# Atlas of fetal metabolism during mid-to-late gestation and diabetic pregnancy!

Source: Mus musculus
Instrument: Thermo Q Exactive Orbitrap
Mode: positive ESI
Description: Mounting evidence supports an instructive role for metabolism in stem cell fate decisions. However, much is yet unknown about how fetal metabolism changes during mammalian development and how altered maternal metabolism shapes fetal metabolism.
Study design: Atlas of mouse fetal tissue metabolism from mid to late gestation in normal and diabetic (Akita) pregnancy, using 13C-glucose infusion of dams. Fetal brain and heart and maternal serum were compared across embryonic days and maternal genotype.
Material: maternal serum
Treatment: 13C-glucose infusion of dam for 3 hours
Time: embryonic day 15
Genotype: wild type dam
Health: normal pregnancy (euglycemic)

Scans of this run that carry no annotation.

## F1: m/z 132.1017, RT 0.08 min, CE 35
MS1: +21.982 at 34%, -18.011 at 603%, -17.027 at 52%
86.097	9999
96.117	3274
63.680	3039
66.471	2934
65.547	2900
65.173	2788

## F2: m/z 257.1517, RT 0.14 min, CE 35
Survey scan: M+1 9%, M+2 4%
212.095	9999

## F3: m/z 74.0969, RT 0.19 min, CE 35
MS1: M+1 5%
74.097	9999
74.061	368
74.112	101

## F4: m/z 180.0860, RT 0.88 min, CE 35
85.029	9999
89.060	6547
57.962	5380

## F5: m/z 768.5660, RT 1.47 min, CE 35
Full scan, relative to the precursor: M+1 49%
375.171	9999
319.108	5912
263.046	1445
57.071	420

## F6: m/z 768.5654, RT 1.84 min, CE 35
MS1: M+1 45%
375.171	9999
319.108	6118
263.046	1442
57.070	408

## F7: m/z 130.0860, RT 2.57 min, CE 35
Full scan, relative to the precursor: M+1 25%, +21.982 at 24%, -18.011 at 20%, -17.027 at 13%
130.086	9999
112.076	8495
84.045	3142
84.081	2257
70.066	1808
86.061	1483
85.065	1102
113.060	974
67.055	899
58.066	870
88.077	795
69.071	614
94.066	538
71.050	409

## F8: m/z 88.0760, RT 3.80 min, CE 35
72.081	9999
72.045	1582
67.614	1346
60.578	1132

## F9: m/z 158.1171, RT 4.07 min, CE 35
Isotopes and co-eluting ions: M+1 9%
158.117	9999
95.086	54

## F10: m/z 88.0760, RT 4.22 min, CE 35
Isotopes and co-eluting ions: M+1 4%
72.081	9999
70.066	2447
71.861	1544
62.008	1383

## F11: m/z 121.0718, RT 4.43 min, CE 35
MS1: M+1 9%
63.044	9999
61.040	7831
62.044	6801
63.041	2176
62.037	2076
101.881	1401

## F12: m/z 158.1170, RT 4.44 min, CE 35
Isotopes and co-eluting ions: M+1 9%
158.117	9999
95.086	135

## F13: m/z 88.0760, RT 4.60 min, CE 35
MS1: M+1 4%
88.076	9999
70.066	1859

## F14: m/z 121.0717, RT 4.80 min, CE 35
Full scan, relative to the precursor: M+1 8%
61.040	9999

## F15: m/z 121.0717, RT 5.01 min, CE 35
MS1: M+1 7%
63.045	9999
62.044	8378
61.040	8085
62.037	2705
72.924	2656
86.943	2479
63.042	2003

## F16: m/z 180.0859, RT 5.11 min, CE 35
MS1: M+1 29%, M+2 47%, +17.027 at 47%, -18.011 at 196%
134.071	9999
85.029	7884
116.017	7665
127.039	5499
163.086	4492
69.034	3767

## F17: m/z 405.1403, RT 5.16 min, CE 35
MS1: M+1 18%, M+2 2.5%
188.070	9999
146.060	1278
205.097	586

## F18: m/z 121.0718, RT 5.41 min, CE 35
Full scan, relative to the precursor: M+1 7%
81.756	9999
109.718	9843
63.031	8959
110.305	8891
56.389	8168
52.075	7690

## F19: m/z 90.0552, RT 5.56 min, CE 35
72.081	9999
62.060	1837

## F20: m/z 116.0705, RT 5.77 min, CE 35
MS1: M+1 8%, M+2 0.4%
70.066	9999
116.071	4462

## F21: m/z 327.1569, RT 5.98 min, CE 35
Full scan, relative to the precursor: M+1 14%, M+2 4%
212.095	9999

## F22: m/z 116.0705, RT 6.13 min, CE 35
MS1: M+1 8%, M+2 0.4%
70.066	9999
116.071	4609

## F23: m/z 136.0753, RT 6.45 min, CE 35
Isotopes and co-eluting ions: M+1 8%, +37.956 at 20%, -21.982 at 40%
91.286	9999
54.578	4934
51.827	4853
56.995	4570
54.559	4250

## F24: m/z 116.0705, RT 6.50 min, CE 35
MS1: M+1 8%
70.066	9999
116.071	4606

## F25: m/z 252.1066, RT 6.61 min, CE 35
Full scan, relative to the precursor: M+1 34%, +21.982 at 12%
90.055	9999
86.060	8471
132.065	8319
216.086	7909
188.091	4965
85.029	3930
170.081	3845
97.029	3247
143.057	2400
102.055	2245
168.065	1869
152.070	1516
127.040	1416
161.069	1240
234.099	1142
109.029	924
103.040	862
156.066	786
69.034	773
99.045	761
104.107	633
61.029	585
124.076	583
58.066	572
104.071	542
81.034	531
112.040	513
110.061	461
173.082	438
198.078	431
162.022	425
217.108	425
122.061	416
140.071	413

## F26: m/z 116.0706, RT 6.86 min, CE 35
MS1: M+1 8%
70.066	9999
116.071	4538

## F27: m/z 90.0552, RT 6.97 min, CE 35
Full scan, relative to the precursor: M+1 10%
90.055	9999
72.081	3689
88.083	701
75.912	671
55.984	559

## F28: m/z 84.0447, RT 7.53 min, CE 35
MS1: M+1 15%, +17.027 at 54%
84.045	9999
56.050	1533

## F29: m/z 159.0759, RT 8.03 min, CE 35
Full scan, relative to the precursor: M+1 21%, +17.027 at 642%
113.071	9999
70.066	8910
159.076	2256
114.055	2053
115.087	638

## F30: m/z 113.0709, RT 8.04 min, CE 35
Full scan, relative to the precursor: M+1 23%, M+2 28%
70.066	9999
71.069	4707
86.061	4218
68.051	3725
82.112	3398
70.028	3330
86.072	3159

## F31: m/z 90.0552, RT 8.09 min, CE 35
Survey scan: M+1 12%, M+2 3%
72.081	9999
90.055	9193
62.027	1782
51.905	1543

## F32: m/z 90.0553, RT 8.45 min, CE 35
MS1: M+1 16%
90.055	9999
72.081	6542

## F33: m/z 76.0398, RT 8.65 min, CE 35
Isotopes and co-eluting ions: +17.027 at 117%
76.040	9999
58.996	9398

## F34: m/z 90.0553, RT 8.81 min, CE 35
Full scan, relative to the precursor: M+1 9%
72.081	9999
90.056	2932
72.078	2910
81.959	2086
74.879	1940

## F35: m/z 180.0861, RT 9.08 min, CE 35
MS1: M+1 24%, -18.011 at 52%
85.029	9999
163.087	4655
140.043	3110
110.060	2990
63.987	2749

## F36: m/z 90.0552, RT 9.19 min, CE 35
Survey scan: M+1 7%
72.081	9999
87.310	1819
71.903	1722
68.679	1683

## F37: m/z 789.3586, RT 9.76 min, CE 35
110.072	9999
86.097	9638
70.066	7621
556.312	5361
84.081	5205
392.025	4658
62.967	4008

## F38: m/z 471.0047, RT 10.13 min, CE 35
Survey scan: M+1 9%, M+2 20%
155.899	9999
172.902	7685
173.911	4631
404.000	2707
331.980	2178
98.084	1673
360.011	1599
378.022	1455
274.010	1445
334.028	1262
299.990	1239
191.921	1186
209.932	1143
269.980	1123
257.978	1076
271.958	1048
313.967	1018
97.077	1015
329.999	897
316.024	882
391.998	865
202.931	840
67.087	686

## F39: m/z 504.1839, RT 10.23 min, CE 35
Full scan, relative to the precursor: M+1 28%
212.095	9999

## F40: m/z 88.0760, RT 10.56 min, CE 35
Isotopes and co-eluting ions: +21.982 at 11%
72.082	9999
71.699	2464
